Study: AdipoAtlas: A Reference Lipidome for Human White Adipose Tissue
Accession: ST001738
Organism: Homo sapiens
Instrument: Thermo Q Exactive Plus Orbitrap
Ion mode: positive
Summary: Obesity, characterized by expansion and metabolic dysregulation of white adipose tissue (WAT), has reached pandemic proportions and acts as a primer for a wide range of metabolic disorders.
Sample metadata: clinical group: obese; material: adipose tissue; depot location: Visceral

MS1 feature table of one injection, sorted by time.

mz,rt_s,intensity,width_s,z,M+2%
103.956,564,2.2e6,3,-,-
103.132,565,1.2e7,7,-,-
638.572,565,1.1e7,12,1,12
646.537,565,8.5e6,12,1,9
659.501,565,6.5e6,14,1,11
641.581,565,5.7e6,12,1,10
149.023,565,2.6e6,4,-,-
643.527,566,1.4e7,13,1,12
662.511,566,3.7e6,12,1,6
214.085,567,2.1e6,9,-,-
214.085,569,2.2e6,22,-,-
198.185,570,1.5e7,7,-,-
103.956,571,2.5e6,8,-,-
141.000,573,7.9e6,7,1,-
549.507,573,4.9e6,26,-,-
214.084,573,2.1e6,8,-,-
149.023,574,2.4e6,6,-,-
548.504,574,1.4e7,27,-,-
199.189,575,2.3e6,8,-,-
569.433,576,6.4e6,29,1,7
553.459,577,2.2e6,25,1,-
100.076,577,4.3e6,2,-,-
144.982,578,1.0e7,9,-,-
146.980,578,4.6e6,25,-,-
103.956,578,2.7e6,5,-,-
100.076,580,4.1e6,5,-,-
158.027,581,2.6e7,14,1,-
141.000,581,8.1e6,12,-,-
118.087,581,2.6e6,8,-,-
103.132,582,1.2e7,4,-,-
100.076,583,3.9e6,2,-,-
144.982,583,1.0e7,4,-,-
100.076,584,4.2e6,3,-,-
118.087,584,2.5e6,4,-,-
214.084,586,2.6e6,20,-,-
149.023,588,2.6e6,5,-,-
100.076,588,4.1e6,3,-,-
118.087,588,2.5e6,5,-,-
158.027,590,2.5e7,6,-,-
214.095,590,2.3e6,40,1,6
103.956,590,2.6e6,12,-,-
100.076,591,4.1e6,3,-,-
214.085,592,2.3e6,17,-,-
158.027,593,2.5e7,3,-,-
149.023,593,2.2e6,5,-,-
103.132,597,1.2e7,8,-,-
100.076,597,4.2e6,7,-,-
149.023,597,2.2e6,3,-,-
146.980,598,4.7e6,11,-,-
144.982,598,9.9e6,13,-,-
141.000,598,8.2e6,9,-,-
198.185,599,1.5e7,37,-,-
158.027,600,2.7e7,5,-,-
149.023,603,2.5e6,8,-,-
214.084,603,2.2e6,9,-,-
144.982,604,1.0e7,3,-,-
103.956,604,2.7e6,4,-,-
118.087,606,2.7e6,22,-,-
103.956,606,2.8e6,5,-,-
214.084,606,2.5e6,10,-,-
100.076,607,4.4e6,9,-,-
100.076,609,4.2e6,4,-,-
158.027,610,2.6e7,4,1,4
146.980,610,4.9e6,17,-,-
141.000,610,8.2e6,15,-,-
103.132,611,1.3e7,6,-,-
144.982,611,1.1e7,6,-,-
103.956,611,2.6e6,2,-,-
214.095,611,2.2e6,12,-,-
149.023,612,2.3e6,8,-,-
144.982,612,1.0e7,4,-,-
100.076,612,4.1e6,3,-,-
214.085,614,2.6e6,19,-,-
144.982,617,1.0e7,5,-,-
141.000,617,7.8e6,4,-,-
103.956,617,2.8e6,8,-,-
158.027,620,2.5e7,12,-,-
100.076,620,4.2e6,7,-,-
118.087,620,2.5e6,19,-,-
214.095,620,2.4e6,7,-,-
149.023,620,2.3e6,4,-,-
103.956,621,2.9e6,10,-,-
158.027,624,2.4e7,3,-,-
144.982,624,1.1e7,9,-,-
199.189,624,2.2e6,11,1,-
214.085,624,1.9e6,8,-,-
214.084,626,2.2e6,15,-,-
159.011,626,1.9e6,62,-,-
149.023,628,2.5e6,8,-,-
141.000,628,8.4e6,4,-,-
214.095,628,2.8e6,15,-,-
158.027,629,2.6e7,3,-,-
103.132,629,1.1e7,4,-,-
103.956,630,2.9e6,2,1,44
198.185,632,1.6e7,34,-,-
146.980,632,4.9e6,13,-,-
158.027,633,2.6e7,7,-,-
118.087,633,2.5e6,20,-,-
103.131,636,1.2e7,3,-,-
144.982,636,9.8e6,6,-,-
103.956,636,2.5e6,3,-,-
141.000,637,8.1e6,11,-,-
214.084,637,2.6e6,12,-,-
146.980,639,4.5e6,3,-,-
149.023,639,2.4e6,3,-,-
158.027,640,2.4e7,3,-,-
144.982,640,8.9e6,5,-,-
100.076,640,4.3e6,26,-,-
103.956,642,2.4e6,16,-,-
473.320,643,6.5e6,13,1,48
149.023,644,2.5e6,6,-,-
214.084,644,2.2e6,5,-,-
212.074,644,2.1e6,139,-,-
619.527,646,2.0e6,13,-,-
149.023,648,2.7e6,4,-,-
214.095,648,2.3e6,11,-,-
103.132,648,1.2e7,10,-,-
144.982,649,9.2e6,6,-,-
141.000,649,7.8e6,3,-,-
146.980,649,4.3e6,11,-,-
198.185,651,1.5e7,8,-,-
214.084,651,2.6e6,10,-,-
149.023,651,2.3e6,3,-,-
141.000,652,7.5e6,3,1,-
103.956,652,2.3e6,3,-,-
645.543,654,3.6e6,10,1,11
149.023,654,2.7e6,6,-,-
661.517,654,2.3e6,10,1,9
144.982,654,8.7e6,7,-,-
103.956,655,2.0e6,4,-,-
100.076,656,4.3e6,5,-,-
103.132,656,1.2e7,3,-,-
141.000,657,7.6e6,4,-,-
141.000,659,7.7e6,2,-,-
158.027,659,2.5e7,8,-,-
214.095,659,2.1e6,17,-,-
149.023,660,2.3e6,4,-,-
214.084,661,2.5e6,23,-,-
144.982,662,2.4e6,6,-,-
750.407,663,6.7e6,21,1,41
100.076,663,4.2e6,10,-,-
647.458,665,3.2e7,11,1,11
141.000,666,7.8e6,3,-,-
158.027,667,2.4e7,6,-,-
214.095,667,2.2e6,7,1,8
149.023,667,2.5e6,8,-,-
144.982,669,2.6e6,3,-,-
158.027,673,2.6e7,9,-,-
141.000,673,7.7e6,6,1,-
149.023,674,2.5e6,5,-,-
141.000,676,7.5e6,5,-,-
118.087,676,2.7e6,29,-,-
198.185,677,1.5e7,39,-,-
100.076,678,4.3e6,14,-,-
149.023,679,2.4e6,2,-,-
214.085,679,2.4e6,12,-,-
144.982,681,7.7e6,10,-,-
118.087,681,2.4e6,3,-,-
214.084,682,2.3e6,19,-,-
144.982,683,8.6e6,2,-,-
100.076,683,4.2e6,5,-,-
149.023,683,2.5e6,5,-,-
146.980,684,4.2e6,12,-,-
103.956,684,2.4e6,6,-,-
103.132,685,1.2e7,11,-,-
141.000,685,8.1e6,6,-,-
214.095,686,2.4e6,28,-,-
212.074,686,2.1e6,84,-,-
158.027,687,2.7e7,13,-,-
146.980,687,4.7e6,2,-,-
118.087,688,2.5e6,11,-,-
146.980,690,4.5e6,2,-,-
103.956,690,2.7e6,8,-,-
144.982,691,1.0e7,9,-,-
158.027,691,2.5e7,2,-,-
100.076,692,3.9e6,5,-,-
146.980,693,4.7e6,3,-,-
149.023,693,2.5e6,3,-,-
103.132,695,1.1e7,3,-,-
146.980,695,4.6e6,2,-,-
214.085,695,2.2e6,22,-,-
199.189,695,2.2e6,43,-,-
158.027,696,2.5e7,6,-,-
103.132,696,1.2e7,6,-,-
149.023,696,2.7e6,15,-,-
118.087,698,2.7e6,5,-,-
158.027,699,2.5e7,3,-,-
214.095,699,2.3e6,23,-,-
146.980,703,4.8e6,16,-,-
103.956,703,2.7e6,12,-,-
198.185,705,1.6e7,21,-,-
144.982,705,1.0e7,13,-,-
158.027,706,2.5e7,5,-,-
118.087,706,2.6e6,25,-,-
141.000,708,8.2e6,10,-,-
214.084,709,2.2e6,14,-,-
146.980,710,4.8e6,10,-,-
100.076,710,4.3e6,5,-,-
103.956,711,2.8e6,7,1,-
158.027,716,2.6e7,7,1,4
149.023,716,2.5e6,4,-,-
214.084,717,2.0e6,9,-,-
144.982,718,1.0e7,7,-,-
103.956,719,2.6e6,4,1,-
100.076,720,4.2e6,10,-,-
141.000,721,8.0e6,13,-,-
687.553,721,2.8e6,11,1,-
703.527,721,2.5e6,11,-,-
682.598,722,3.4e6,11,1,12
214.084,722,2.3e6,15,-,-
146.980,724,4.8e6,10,-,-
149.023,726,2.8e6,5,-,-
103.132,727,1.2e7,4,-,-
708.613,728,2.1e6,12,1,12
198.185,728,1.6e7,27,-,-
144.982,731,1.0e7,16,-,-
103.956,731,2.9e6,12,-,-
146.980,732,4.4e6,3,-,-
149.023,732,2.6e6,7,-,-
214.084,733,2.6e6,15,-,-
144.982,735,1.0e7,3,-,-
199.189,735,2.3e6,12,1,-
158.027,736,2.7e7,19,-,-
216.085,736,1.6e7,424,-,-
103.132,736,1.1e7,6,-,-
141.000,736,8.1e6,4,-,-
103.956,736,2.5e6,5,-,-
146.980,737,4.9e6,8,-,-
149.023,738,2.3e6,5,-,-
118.087,738,2.6e6,24,-,-
158.027,739,2.6e7,3,-,-
149.023,740,2.5e6,6,-,-
144.982,741,1.0e7,5,-,-
214.084,742,2.3e6,8,-,-
103.956,745,2.6e6,5,-,-
100.076,746,4.0e6,2,-,-
158.027,747,2.6e7,4,-,-
149.023,747,2.6e6,5,-,-
214.095,747,2.5e6,31,-,-
103.956,749,2.5e6,4,1,-
144.982,750,1.1e7,14,-,-
146.980,750,5.1e6,25,-,-
212.074,750,2.0e6,50,-,-
100.076,751,4.4e6,6,-,-
149.023,753,2.5e6,4,-,-
214.084,754,2.4e6,22,-,-
103.132,754,1.2e7,3,-,-
158.027,756,2.6e7,6,-,-
215.089,756,2.7e6,353,-,-
141.000,758,8.2e6,20,-,-
214.095,758,2.2e6,25,-,-
198.185,759,1.5e7,11,-,-
144.982,759,1.1e7,2,1,-
103.956,759,2.7e6,6,-,-
149.023,760,2.6e6,4,-,-
214.085,761,2.5e6,15,-,-
158.027,763,2.6e7,8,-,-
103.956,763,2.6e6,4,-,-
158.027,767,2.4e7,2,-,-
103.956,768,2.7e6,6,-,-
103.132,768,1.2e7,9,-,-
144.982,770,9.0e6,3,-,-
100.076,770,4.3e6,8,-,-
146.980,771,4.7e6,6,-,-
159.030,771,1.9e6,25,-,-
149.023,771,2.4e6,4,-,-
705.543,774,2.5e6,16,-,-
214.084,774,2.2e6,18,-,-
684.613,775,3.0e6,17,1,11
103.956,775,2.9e6,6,-,-
689.569,775,2.9e6,16,1,13
103.132,776,1.2e7,4,-,-
146.980,776,5.1e6,33,-,-
100.076,776,4.3e6,3,-,-
198.185,777,1.6e7,36,-,-
103.956,777,2.5e6,4,-,-
100.076,779,4.2e6,15,-,-
149.023,781,2.4e6,7,-,-
144.982,782,1.1e7,15,-,-
214.085,782,2.4e6,10,-,-
158.027,784,2.5e7,4,-,-
159.011,784,2.0e6,70,-,-
103.132,785,1.2e7,6,-,-
710.629,786,4.0e6,20,1,-
731.558,787,3.5e6,21,1,-
103.956,788,2.9e6,20,-,-
214.084,788,2.2e6,5,-,-
144.982,788,1.0e7,6,-,-
715.584,788,3.9e6,20,-,-
149.023,790,2.6e6,9,-,-
716.588,790,1.9e6,20,-,-
199.189,793,2.5e6,70,-,-
158.027,794,2.7e7,8,1,-
214.095,794,2.3e6,39,-,-
125.986,797,1.9e6,3,-,-
149.023,798,2.9e6,5,-,-
141.000,799,8.1e6,4,-,-
100.076,800,4.5e6,18,-,-
158.027,801,2.8e7,17,-,-
103.956,801,2.7e6,2,-,-
149.023,802,2.4e6,7,-,-
198.185,804,1.5e7,7,-,-
214.084,805,2.3e6,10,-,-
141.000,807,8.1e6,7,-,-
144.982,808,1.1e7,21,-,-
741.600,809,6.1e6,26,1,15
757.574,809,5.5e6,26,1,11
141.000,809,7.9e6,3,-,-
736.644,809,5.9e6,26,1,14
103.956,809,2.6e6,4,-,-
214.085,810,2.2e6,5,-,-
149.023,811,2.7e6,6,-,-
214.085,813,2.3e6,15,-,-
177.055,813,1.9e6,37,-,-
144.982,814,1.1e7,9,-,-
118.087,814,2.8e6,73,-,-
214.084,815,2.2e6,8,-,-
158.027,815,2.5e7,3,-,-
103.132,815,1.1e7,5,-,-
141.000,815,7.9e6,5,-,-
710.629,817,3.5e6,14,-,-
158.027,818,2.7e7,4,1,5
214.095,818,2.2e6,21,-,-
141.000,819,7.7e6,4,-,-
214.084,820,2.4e6,12,-,-
144.982,821,1.1e7,7,-,-
103.956,821,2.8e6,13,-,-
149.023,821,2.7e6,16,-,-
118.087,823,2.4e6,7,-,-
158.027,824,2.5e7,2,-,-
214.085,825,2.2e6,12,-,-
146.980,825,4.5e6,4,-,-
158.027,826,2.6e7,3,1,-
103.956,826,2.6e6,4,-,-
103.131,827,1.1e7,9,-,-
103.132,828,9.8e6,4,-,-
103.956,829,2.6e6,5,-,-
214.084,830,2.2e6,6,-,-
149.023,832,2.8e6,3,-,-
146.980,832,4.8e6,3,-,-
214.085,833,2.1e6,7,-,-
144.982,833,1.0e7,7,-,-
158.027,834,2.6e7,8,-,-
214.095,834,2.4e6,18,-,-
141.000,835,8.2e6,7,-,-
149.023,837,2.7e6,6,-,-
100.076,838,4.4e6,19,-,-
141.000,839,8.0e6,2,-,-
146.980,839,5.0e6,17,-,-
103.956,841,2.8e6,16,-,-
158.027,841,2.7e7,3,-,-
141.000,841,8.0e6,4,-,-
149.023,841,2.5e6,5,-,-
158.027,843,2.6e7,4,-,-
214.084,843,2.4e6,16,-,-
144.982,845,1.1e7,15,-,-
141.000,845,8.1e6,16,-,-
214.085,847,2.3e6,5,-,-
118.087,848,2.5e6,41,-,-
212.074,848,2.0e6,4,-,-
214.084,851,2.1e6,10,-,-
158.027,852,2.5e7,6,-,-
103.956,853,2.8e6,6,-,-
767.615,854,3.4e6,23,-,-
762.660,855,3.1e6,40,-,-
783.589,855,3.1e6,35,-,-
198.185,856,1.6e7,56,-,-
146.980,858,5.1e6,46,-,-
158.027,859,2.7e7,15,-,-
214.084,859,2.5e6,9,-,-
149.023,859,2.5e6,4,-,-
103.956,860,2.7e6,13,-,-
788.676,860,2.7e6,17,1,-
144.982,861,1.1e7,8,-,-
793.631,861,3.1e6,18,1,15
809.605,861,2.7e6,19,1,15
100.076,863,4.4e6,13,-,-
149.023,863,2.5e6,5,-,-
214.085,865,2.1e6,12,-,-
144.982,866,1.1e7,2,-,-
103.956,868,2.6e6,6,-,-
158.027,869,2.5e7,4,-,-
212.074,869,2.0e6,26,-,-
125.986,869,2.0e6,16,-,-
226.951,871,3.2e6,508,-,-
214.084,871,2.3e6,10,-,-
141.000,872,8.4e6,14,-,-
214.095,873,2.3e6,34,-,-
158.027,873,2.8e7,5,-,-
100.076,876,4.3e6,8,-,-
214.085,877,2.4e6,13,-,-
103.956,878,2.9e6,5,1,50
141.000,878,8.1e6,3,-,-
159.011,879,2.2e6,85,-,-
236.072,880,2.9e6,455,-,-
158.027,881,2.7e7,6,-,-
214.084,881,2.4e6,7,-,-
118.087,881,2.4e6,4,-,-
100.076,883,4.2e6,10,-,-
103.132,883,1.2e7,11,-,-
